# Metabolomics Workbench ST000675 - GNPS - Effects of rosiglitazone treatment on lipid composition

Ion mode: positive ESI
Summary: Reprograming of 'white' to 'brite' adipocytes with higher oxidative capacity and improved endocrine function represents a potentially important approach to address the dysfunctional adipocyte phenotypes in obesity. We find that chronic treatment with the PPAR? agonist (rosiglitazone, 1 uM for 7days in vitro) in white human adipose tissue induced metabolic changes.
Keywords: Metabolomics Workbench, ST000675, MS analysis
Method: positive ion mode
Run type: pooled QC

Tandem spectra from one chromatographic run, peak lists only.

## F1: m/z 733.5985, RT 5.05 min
m/e,INTENSITY
184.0731,319
675.5435,999
733.5919,115

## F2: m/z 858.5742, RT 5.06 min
m/e,INTENSITY
59.0631,35
184.0765,38
697.5112,27
697.5379,18
698.5403,71
782.5611,72
796.5001,66
798.4534,41
798.4959,19
800.5807,390
858.5726,999

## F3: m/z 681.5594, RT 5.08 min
m/e,INTENSITY
59.0634,15
335.1733,20
468.4764,51
474.4557,42
498.4830,178
509.2016,18
565.2357,34
621.3057,171
622.3250,18
622.4756,385
636.3410,23
681.5528,999

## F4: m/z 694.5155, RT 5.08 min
m/e,INTENSITY
474.4737,44
579.5365,999
664.9901,46
694.5178,629

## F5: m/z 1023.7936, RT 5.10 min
m/e,INTENSITY
262.2571,169
489.4956,94
501.4777,133
518.4973,432
519.5002,704
537.5288,79
675.5560,89
681.5266,111
697.5148,551
697.5306,219
843.6075,173
931.7674,78
963.5640,106
1005.6255,344
1005.6583,999
1005.7125,216

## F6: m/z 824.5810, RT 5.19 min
m/e,INTENSITY
184.0721,161
522.3569,24
641.5187,40
765.5123,73
806.5666,290
821.5098,31
824.5764,999

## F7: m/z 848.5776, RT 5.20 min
m/e,INTENSITY
184.0702,48
665.4977,20
665.5157,112
789.5052,183
848.5702,999

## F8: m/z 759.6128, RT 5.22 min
m/e,INTENSITY
184.0732,260
701.5600,999
759.6120,141

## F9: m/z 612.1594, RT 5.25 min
m/e,INTENSITY
207.0318,149
223.0636,269
266.9999,112
281.0515,999
297.0826,548
355.0714,758
371.0988,53
373.0857,48
595.1367,195
612.1637,624

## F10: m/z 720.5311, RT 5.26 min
m/e,INTENSITY
100.1130,43
500.4792,44
518.4986,73
621.3495,999
690.9922,64
720.5368,836

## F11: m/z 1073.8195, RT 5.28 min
m/e,INTENSITY
540.4845,76
643.3304,50
664.4465,84
664.4792,84
723.5389,855
723.6009,53
724.5485,175
1073.8251,999

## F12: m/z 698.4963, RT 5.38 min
m/e,INTENSITY
119.0877,104
129.0574,16
385.2866,18
653.4429,320
653.4772,41
680.5254,24
698.5032,999

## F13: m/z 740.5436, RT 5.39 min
m/e,INTENSITY
88.1110,78
88.1206,31
184.0784,91
185.0715,45
551.4916,52
652.4865,28
711.5368,163
711.5711,119
740.5433,999

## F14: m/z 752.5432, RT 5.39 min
m/e,INTENSITY
100.1139,50
132.1315,57
146.9826,98
184.0762,101
547.4681,455
547.4825,233
569.4531,829
653.4422,42
693.4457,999
701.5580,176
735.4648,225

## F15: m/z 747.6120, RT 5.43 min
m/e,INTENSITY
184.0735,370
689.5592,999
747.6092,515

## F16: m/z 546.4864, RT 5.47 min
m/e,INTENSITY
100.1131,999
429.3679,47
487.2900,50
529.3696,105
546.4859,998

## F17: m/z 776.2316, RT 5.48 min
m/e,INTENSITY
147.0678,16
207.0314,19
223.0640,54
266.9999,54
281.0522,166
297.0840,53
341.0190,145
355.0713,382
371.1018,339
389.1143,23
415.0313,30
429.0904,190
445.1216,210
503.1084,149
519.1412,40
730.5366,19
741.1987,133
776.2330,999

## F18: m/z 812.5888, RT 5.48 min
m/e,INTENSITY
184.0728,136
752.5243,55
754.5371,999
812.5912,263

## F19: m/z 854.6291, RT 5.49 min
m/e,INTENSITY
184.0727,142
391.2879,25
577.5178,23
601.5324,11
710.4886,17
752.5085,19
810.4587,22
810.5290,13
836.6157,254
837.5417,18
854.6252,999

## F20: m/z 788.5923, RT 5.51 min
m/e,INTENSITY
184.0735,154
730.5386,999
788.5908,210

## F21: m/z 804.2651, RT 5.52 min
m/e,INTENSITY
184.0740,999
744.4597,126
802.5218,92
804.2700,863

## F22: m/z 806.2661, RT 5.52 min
m/e,INTENSITY
184.0727,528
185.0781,151
717.4963,95
747.4998,32
754.5083,98
774.5355,99
797.5489,33
806.2669,999

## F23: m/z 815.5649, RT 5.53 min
m/e,INTENSITY
184.0737,93
219.1747,270
233.1885,79
233.2002,47
362.1571,16
458.2297,24
632.4598,26
752.5479,23
756.4500,15
757.5518,98
757.5731,41
798.5369,64
803.5349,24
815.5544,999

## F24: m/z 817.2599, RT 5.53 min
m/e,INTENSITY
59.0621,80
184.0753,17
219.1763,9
730.5426,130
800.5391,35
817.2589,999

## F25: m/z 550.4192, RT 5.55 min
m/e,INTENSITY
229.1785,14
378.4149,255
396.4176,205
476.3946,41
490.2595,21
507.3675,86
532.4110,88
533.4338,66
550.4233,999

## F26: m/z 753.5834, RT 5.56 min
m/e,INTENSITY
86.0963,46
132.1359,25
146.9796,66
162.9562,35
184.0758,547
548.4652,26
548.4852,77
569.4515,39
570.4595,481
694.4499,530
753.5884,999

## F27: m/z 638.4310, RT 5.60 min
m/e,INTENSITY
88.1146,52
223.0512,50
279.1133,41
335.1772,52
453.1312,50
509.1877,220
565.2480,185
621.3118,999
638.4346,192

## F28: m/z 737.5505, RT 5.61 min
m/e,INTENSITY
554.4923,167
678.4828,250
737.5616,999

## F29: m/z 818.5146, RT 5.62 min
m/e,INTENSITY
184.0751,114
219.1764,35
565.3494,28
635.4439,30
731.5296,48
759.4141,57
759.4446,41
760.6033,130
818.5167,999

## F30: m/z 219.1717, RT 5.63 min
m/e,INTENSITY
54.9875,28
98.9757,512
105.0676,26
115.0557,51
119.0818,47
119.0918,42
121.1045,63
127.0598,22
131.0764,44
133.1035,54
145.1029,62
156.0980,24
158.9947,92
159.0330,218
161.0938,24
161.1364,32
170.1130,25
188.1143,26
203.1452,345
219.1751,999

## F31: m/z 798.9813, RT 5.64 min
m/e,INTENSITY
184.0640,374
184.0778,498
391.2862,726
739.4902,999

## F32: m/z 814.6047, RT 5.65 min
m/e,INTENSITY
184.0738,133
631.4745,55
755.4528,45
756.5544,999
814.6037,159

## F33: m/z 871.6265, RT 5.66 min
m/e,INTENSITY
87.0518,16
88.0760,34
88.1141,117
184.0692,8
184.0791,9
756.5468,54
756.5809,8
803.5439,24
811.5334,24
871.6182,999

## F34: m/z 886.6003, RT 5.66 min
m/e,INTENSITY
103.0858,164
826.5126,233
828.6483,233
842.5394,411
886.6008,999

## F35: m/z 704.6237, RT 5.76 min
m/e,INTENSITY
125.0005,65
184.0733,999
185.0763,374
686.5714,85

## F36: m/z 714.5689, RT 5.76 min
m/e,INTENSITY
184.0729,456
520.4978,61
542.4899,317
573.4893,513
666.4832,394
703.5764,999

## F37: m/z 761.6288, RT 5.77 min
m/e,INTENSITY
184.0730,239
703.5718,999
761.6279,127

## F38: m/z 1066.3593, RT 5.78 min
m/e,INTENSITY
184.0726,183
542.4875,41
666.4686,94
666.5103,88
703.5749,999
704.5722,348
704.5988,65
717.5886,84
725.5441,356
725.5671,295
726.5672,292
1066.3518,309

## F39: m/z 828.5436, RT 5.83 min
m/e,INTENSITY
184.0719,12
623.4989,7
645.4864,143
769.4788,143
810.5895,8
828.5528,999

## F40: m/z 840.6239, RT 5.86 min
m/e,INTENSITY
184.0731,123
782.5690,999
840.6185,240
